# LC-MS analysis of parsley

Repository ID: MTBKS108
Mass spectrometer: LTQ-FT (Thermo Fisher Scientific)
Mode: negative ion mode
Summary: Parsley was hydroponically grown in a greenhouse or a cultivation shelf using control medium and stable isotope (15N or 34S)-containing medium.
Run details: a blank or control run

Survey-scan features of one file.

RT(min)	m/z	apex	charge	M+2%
101.32	502.2889	4.1e3	-	-
101.32	541.4116	3.4e3	-	-
101.32	521.2197	3.2e3	-	-
101.32	693.6038	3.1e3	-	-
101.32	495.3696	2.6e3	-	-
101.32	480.8168	2.4e3	-	-
101.32	731.4486	2.4e3	-	-
101.32	422.7977	2.2e3	-	-
101.32	571.3489	2.2e3	-	-
101.32	599.4532	2.2e3	-	-
101.32	537.3806	2.1e3	-	-
101.32	515.3006	1.7e3	-	-
101.36	423.3485	3.8e3	-	-
101.36	750.9932	3.4e3	-	-
101.36	756.5299	3.2e3	-	-
101.36	1194.9259	3.1e3	-	-
101.36	505.2656	2.2e3	-	-
101.40	621.5827	3.5e3	-	-
101.40	650.0585	3.3e3	-	-
101.40	480.7096	3.2e3	-	-
101.40	960.9713	2.7e3	-	-
101.40	1129.4146	2.4e3	-	-
101.40	627.4472	2.4e3	-	-
101.40	667.4797	2.0e3	-	-
101.40	609.4386	1.8e3	-	-
101.40	481.2294	1.6e3	-	-
101.45	701.5576	3.1e3	-	-
101.45	641.4642	3.0e3	-	-
101.45	613.6954	2.6e3	-	-
101.45	613.3967	2.4e3	-	-
101.45	736.7359	2.1e3	-	-
101.45	748.5473	1.9e3	-	-
101.49	635.5619	3.7e3	-	-
101.49	425.0274	3.5e3	-	-
101.49	519.5901	3.4e3	-	-
101.49	394.6707	3.3e3	-	-
101.49	555.3905	3.0e3	-	-
101.49	521.0939	2.4e3	-	-
101.49	497.4213	2.1e3	-	-
101.49	637.4693	2.0e3	-	-
101.49	759.5001	1.9e3	-	-
101.53	315.1454	2.3e3	-	-
101.53	537.4897	2.3e3	-	-
101.53	749.4299	1.9e3	-	-
101.53	353.3064	1.9e3	-	-
101.53	197.3361	1.7e3	-	-
101.57	525.3805	4.0e3	-	-
101.57	995.9415	3.7e3	-	-
101.57	581.4061	2.6e3	-	-
101.57	485.3856	2.5e3	-	-
101.57	569.4059	2.5e3	-	-
101.57	541.3756	2.4e3	-	-
101.57	779.5165	2.3e3	-	-
101.57	523.4740	2.2e3	-	-
101.57	595.2972	1.7e3	-	-
101.61	523.4010	4.0e3	-	-
101.61	623.5622	3.2e3	-	-
101.61	467.3384	2.7e3	-	-
101.61	611.4534	2.7e3	-	-
101.61	493.3901	2.4e3	-	-
101.61	391.1978	2.1e3	-	-
101.65	479.8552	4.0e3	-	-
101.65	609.5105	3.4e3	-	-
101.65	795.4789	3.3e3	-	-
101.65	651.5574	3.0e3	-	-
101.65	785.4514	2.9e3	-	-
101.65	679.5887	2.8e3	-	-
101.65	844.0922	2.7e3	-	-
101.65	895.9482	2.3e3	-	-
101.65	637.5420	2.2e3	-	-
101.65	745.4923	2.2e3	-	-
101.65	311.1688	1.6e3	-	-
101.69	450.5079	3.8e3	-	-
101.69	497.3852	3.6e3	-	-
101.69	595.5313	2.7e3	-	-
101.69	1078.8468	2.0e3	-	-
101.69	482.3198	1.9e3	-	-
101.69	607.4585	1.7e3	-	-
101.69	545.2977	1.6e3	-	-
101.74	519.2584	3.6e3	-	-
101.74	293.1431	3.5e3	-	-
101.74	581.5673	2.7e3	-	-
101.74	516.2378	2.6e3	-	-
101.74	501.0159	2.3e3	-	-
101.74	976.9464	2.2e3	-	-
101.74	220.7843	2.2e3	-	-
101.74	465.4319	1.8e3	-	-
101.78	502.2816	3.2e3	-	-
101.78	445.2086	2.3e3	-	-
101.78	482.8586	2.1e3	-	-
101.78	563.3078	2.0e3	-	-
101.82	481.3905	2.7e3	-	-
101.82	425.0073	2.7e3	-	-
101.82	609.4743	2.6e3	-	-
101.82	461.2952	2.4e3	-	-
101.82	677.6096	2.4e3	-	-
101.82	564.1319	2.4e3	-	-
101.82	999.8263	1.8e3	-	-
101.86	583.4223	3.9e3	-	-
101.86	394.6592	3.8e3	-	-
101.86	639.4486	2.8e3	-	-
101.86	717.5866	2.7e3	-	-
101.86	655.4799	2.5e3	-	-
101.86	437.3642	2.0e3	-	-
101.86	245.1034	1.7e3	-	-
101.90	758.5007	3.6e3	-	-
101.90	425.0184	3.3e3	-	-
101.90	520.2159	3.3e3	-	-
101.90	845.0843	3.1e3	-	-
101.90	430.2131	2.8e3	-	-
101.90	448.5432	2.8e3	-	-
101.90	480.1757	2.4e3	-	-
101.90	441.2819	2.2e3	-	-
101.90	683.4753	2.1e3	-	-
101.90	765.6244	1.9e3	-	-
101.94	460.4339	3.5e3	-	-
101.94	389.2553	3.2e3	-	-
101.94	315.7216	3.0e3	-	-
101.94	521.0941	2.9e3	-	-
101.94	611.9576	2.7e3	-	-
101.94	958.9575	2.3e3	-	-
101.94	411.3122	2.3e3	-	-
101.94	521.2193	2.0e3	-	-
101.98	315.7293	3.7e3	-	-
101.98	517.4738	3.0e3	-	-
101.98	422.7978	2.4e3	-	-
101.98	669.4952	2.2e3	-	-
101.98	551.5052	2.1e3	-	-
101.98	537.3478	1.4e3	-	-
102.02	425.3277	3.7e3	-	-
102.02	581.4066	3.0e3	-	-
102.02	489.2709	2.7e3	-	-
102.02	541.2509	2.7e3	-	-
102.02	516.7311	2.6e3	-	-
102.02	695.5092	2.0e3	-	-
102.06	563.5422	3.8e3	-	-
102.06	497.3445	3.3e3	-	-
102.06	579.5365	2.7e3	-	-
102.06	497.4216	2.2e3	-	-
102.06	449.3830	1.8e3	-	-
102.11	481.7819	3.7e3	-	-
102.11	315.7328	3.7e3	-	-
102.11	394.6647	3.3e3	-	-
102.11	448.2641	3.0e3	-	-
102.11	521.3329	2.5e3	-	-
102.11	511.4374	2.4e3	-	-
102.11	520.8423	2.4e3	-	-
102.11	439.3433	2.3e3	-	-
102.11	537.3802	2.3e3	-	-
102.11	315.1456	2.2e3	-	-
102.11	709.5372	2.1e3	-	-
102.11	681.5327	2.1e3	-	-
102.11	737.6314	1.6e3	-	-
102.15	1354.0118	4.0e3	-	-
102.15	569.4429	3.9e3	-	-
102.15	607.5679	3.5e3	-	-
102.15	460.4440	3.1e3	-	-
102.15	481.5672	2.6e3	-	-
102.15	579.3030	2.5e3	-	-
102.15	523.4734	2.0e3	-	-
102.19	485.2833	3.0e3	-	-
102.19	613.6957	3.0e3	-	-
102.19	539.2718	2.7e3	-	-
102.19	595.4217	2.6e3	-	-
102.19	595.4948	2.6e3	-	-
102.19	581.6356	2.4e3	-	-
102.19	747.8725	2.3e3	-	-
102.19	461.2037	2.1e3	-	-
102.23	920.8743	4.2e3	-	-
102.23	315.7350	4.1e3	-	-
102.23	653.4637	3.2e3	-	-
102.23	763.5922	2.8e3	-	-
102.23	315.2545	2.8e3	-	-
102.23	450.7898	2.5e3	-	-
102.27	561.6383	3.4e3	-	-
102.27	513.2386	3.4e3	-	-
102.27	387.2028	2.0e3	-	-
102.27	595.2975	2.0e3	-	-
102.31	449.3130	3.2e3	-	-
102.31	553.4119	3.2e3	-	-
102.31	721.6355	2.9e3	-	-
102.31	669.4590	2.7e3	-	-
102.31	220.7806	2.6e3	-	-
102.31	745.5498	2.6e3	-	-
102.31	518.7166	2.6e3	-	-
102.31	1351.4693	2.5e3	-	-
102.31	496.3505	2.3e3	-	-
102.31	677.5337	2.3e3	-	-
102.31	513.3806	2.0e3	-	-
102.31	625.4318	1.8e3	-	-
102.31	445.2079	1.7e3	-	-
102.36	666.0602	3.7e3	-	-
102.36	763.6051	2.6e3	-	-
102.36	431.2289	2.6e3	-	-
102.36	676.6017	2.2e3	-	-
102.36	716.6132	1.9e3	-	-
102.40	392.3176	3.2e3	-	-
102.40	1129.4152	2.7e3	-	-
102.40	487.2549	2.0e3	-	-
102.40	537.4536	1.8e3	-	-
102.40	383.2808	1.7e3	-	-
102.44	425.0160	3.9e3	-	-
102.44	444.2456	3.9e3	-	-
102.44	481.3533	3.1e3	-	-
102.44	555.4276	2.5e3	-	-
102.44	595.4586	2.4e3	-	-
102.44	653.4998	2.3e3	-	-
102.44	441.2864	2.2e3	-	-
102.44	607.5316	2.1e3	-	-
102.48	518.9658	4.2e3	-	-
102.48	751.7768	4.2e3	-	-
102.48	625.4690	4.0e3	-	-
102.48	518.3430	3.9e3	-	-
102.48	315.7214	3.7e3	-	-
102.48	639.4485	2.7e3	-	-
102.48	373.1872	2.4e3	-	-
102.48	395.3174	2.2e3	-	-
102.48	253.2542	2.0e3	-	-
102.48	562.9730	1.8e3	-	-
102.52	581.4431	4.1e3	-	-
102.52	517.9702	3.8e3	2	-
102.52	626.9697	3.3e3	-	-
102.52	559.8913	2.7e3	-	-
102.52	559.4563	2.5e3	-	-
102.56	832.5208	4.0e3	-	-
102.56	840.1531	3.2e3	-	-
102.56	259.1192	2.6e3	-	-
102.56	960.9710	2.4e3	-	-
102.56	521.2197	2.4e3	-	-
102.56	391.1980	2.3e3	-	-
102.56	441.2630	2.0e3	-	-
102.56	593.5529	1.5e3	-	-
102.60	623.5628	3.2e3	-	-
102.60	837.2230	2.7e3	-	-
102.60	876.9548	2.4e3	-	-
102.60	413.3277	2.2e3	-	-
102.60	245.1034	1.8e3	-	-
102.64	642.5770	3.7e3	-	-
102.64	539.3955	3.4e3	-	-
102.64	687.5537	2.5e3	-	-
102.64	441.2811	2.4e3	-	-
102.64	971.8320	2.3e3	-	-
102.64	481.2293	2.1e3	-	-
102.64	749.4298	2.1e3	-	-
102.64	665.4981	1.8e3	-	-
102.69	509.3856	3.8e3	-	-
102.69	553.4120	2.9e3	-	-
102.69	1118.8845	2.4e3	-	-
102.73	574.3281	3.0e3	-	-
102.73	562.5161	2.7e3	-	-
102.73	568.4311	2.6e3	-	-
102.73	613.6960	2.5e3	-	-
102.73	497.4215	2.2e3	-	-
102.73	483.3336	1.9e3	-	-
102.73	667.4815	1.7e3	-	-
102.77	775.5597	2.9e3	-	-
102.77	693.5680	2.4e3	-	-
102.77	437.3640	2.3e3	-	-
102.77	539.2717	2.1e3	-	-
102.77	751.6460	2.0e3	-	-
102.77	627.4483	1.8e3	-	-
102.77	679.4805	1.6e3	-	-
102.81	423.3486	3.8e3	-	-
102.81	409.2951	2.3e3	-	-
102.81	579.4276	2.1e3	-	-
102.81	616.8501	2.0e3	-	-
102.85	644.9607	3.2e3	-	-
102.85	763.6051	2.8e3	-	-
102.85	585.3655	2.8e3	-	-
102.85	609.4385	2.4e3	-	-
102.85	470.2616	2.3e3	-	-
102.85	495.3703	2.1e3	-	-
102.85	1113.9212	1.9e3	-	-
102.90	457.3178	3.4e3	-	-
102.90	516.2370	3.0e3	-	-
102.90	693.6044	2.9e3	-	-
102.90	665.6094	2.9e3	-	-
102.90	1000.8311	2.5e3	-	-
102.90	537.2930	2.2e3	-	-
102.90	679.6255	2.2e3	-	-
102.90	579.5004	2.2e3	-	-
102.90	693.5391	1.9e3	-	-
102.94	483.7241	4.0e3	-	-
102.94	518.5920	3.3e3	-	-
102.94	469.2850	3.2e3	-	-
102.94	555.4278	2.5e3	-	-
102.94	593.4792	2.3e3	-	-
102.94	559.4711	2.1e3	-	-
102.98	966.1295	4.0e3	-	-
102.98	493.3905	3.5e3	-	-
102.98	697.5253	2.9e3	-	-
102.98	976.9474	2.3e3	-	-
102.98	526.4202	2.2e3	-	-
102.98	481.5671	2.1e3	-	-
102.98	357.1926	2.0e3	-	-
103.02	444.2459	3.4e3	-	-
103.02	389.2553	3.1e3	-	-
103.02	805.5101	3.0e3	-	-
103.02	637.5788	2.8e3	-	-
103.02	669.4950	2.2e3	-	-
103.02	465.2347	2.1e3	-	-
103.02	876.9542	2.0e3	-	-
103.02	287.1138	1.9e3	-	-
103.06	755.5663	3.5e3	-	-
103.06	1077.8429	3.2e3	-	-
103.06	611.9573	2.8e3	-	-
103.06	521.2605	2.6e3	-	-
103.06	552.5019	2.6e3	-	-
103.06	647.3429	2.3e3	-	-
103.10	613.8845	4.2e3	-	-
103.10	523.4738	3.5e3	-	-
103.10	583.3536	2.9e3	-	-
103.10	537.4168	2.7e3	-	-
103.10	516.8554	2.3e3	-	-
103.10	611.4536	2.0e3	-	-
103.10	623.4900	1.9e3	-	-
103.14	334.8557	3.3e3	-	-
103.14	637.5421	3.0e3	-	-
103.14	595.4949	2.4e3	-	-
103.14	695.5119	2.3e3	-	-
103.14	285.2439	2.0e3	-	-
103.14	519.2818	1.6e3	-	-
103.14	280.9833	1.5e3	-	-
103.18	425.0097	3.8e3	-	-
103.18	507.4791	2.6e3	-	-
103.18	439.3436	2.5e3	-	-
103.18	461.2950	2.4e3	-	-
103.18	403.3074	1.9e3	-	-
103.18	667.5154	1.9e3	-	-
103.23	717.5867	3.7e3	-	-
103.23	1113.9517	3.0e3	-	-
103.23	444.2457	2.8e3	-	-
103.23	563.5436	2.3e3	-	-
103.23	511.4374	2.2e3	-	-
103.23	1144.9278	2.1e3	-	-
103.23	720.6602	2.1e3	-	-
103.27	993.8371	4.3e3	1	-
103.27	621.5469	3.8e3	-	-
103.27	411.3123	2.5e3	-	-
103.27	450.7904	2.5e3	-	-
103.27	739.5362	2.5e3	-	-
103.27	551.4688	1.9e3	-	-
103.27	355.2857	1.9e3	-	-
103.31	313.2390	4.2e3	-	-
103.31	583.4586	3.7e3	-	-
103.31	519.9655	3.0e3	-	-
103.31	683.4737	2.8e3	-	-
103.31	759.5286	2.7e3	-	-
103.31	521.3342	2.4e3	-	-
103.31	259.1191	2.0e3	-	-
103.31	697.5243	1.9e3	-	-
103.31	537.3471	1.8e3	-	-
103.31	197.3341	1.7e3	-	-
103.31	717.5727	1.6e3	-	-
103.35	687.5539	2.9e3	-	-
103.35	719.6564	2.9e3	-	-
103.35	527.3960	2.7e3	-	-
103.35	541.4121	2.3e3	-	-
103.35	681.4961	2.3e3	-	-
103.35	699.5063	2.2e3	-	-
103.35	403.1979	2.1e3	-	-
103.35	503.2508	1.6e3	-	-
103.39	920.8684	3.8e3	-	-
103.39	1068.8546	3.7e3	-	-
103.39	717.5988	3.6e3	-	-
103.39	956.8593	2.3e3	-	-
103.39	681.5372	2.3e3	-	-
103.39	502.3053	2.2e3	-	-
103.39	765.6262	1.7e3	-	-
103.44	509.4220	3.6e3	-	-
103.44	1094.9317	3.6e3	-	-
103.44	449.3131	3.5e3	-	-
103.44	444.2457	3.1e3	-	-
103.44	639.4847	2.8e3	-	-
103.44	413.3279	2.7e3	-	-
103.44	481.9972	2.3e3	-	-
103.44	563.2495	2.1e3	-	-
103.44	482.3202	1.9e3	-	-
103.44	565.4124	1.9e3	-	-
103.48	1194.9266	4.2e3	-	-
103.48	677.5333	2.9e3	-	-
103.48	369.3016	2.4e3	-	-
103.48	539.3959	2.3e3	-	-
103.48	621.5834	2.2e3	-	-
103.48	329.1610	2.0e3	-	-
103.52	469.3905	4.0e3	-	-
103.52	480.9710	3.8e3	-	-
103.52	510.4963	2.3e3	-	-
103.52	585.4375	2.3e3	-	-
103.52	422.7983	2.0e3	-	-
103.52	676.6024	2.0e3	-	-
103.52	478.3301	1.9e3	-	-
103.52	512.4045	1.5e3	-	-
103.56	299.2594	4.1e3	-	-
103.56	481.3905	3.9e3	-	-
103.56	517.2260	2.8e3	-	-
103.56	567.3040	2.5e3	-	-
103.56	480.1748	2.3e3	-	-
103.56	679.5180	2.0e3	-	-
103.56	633.2908	1.9e3	-	-
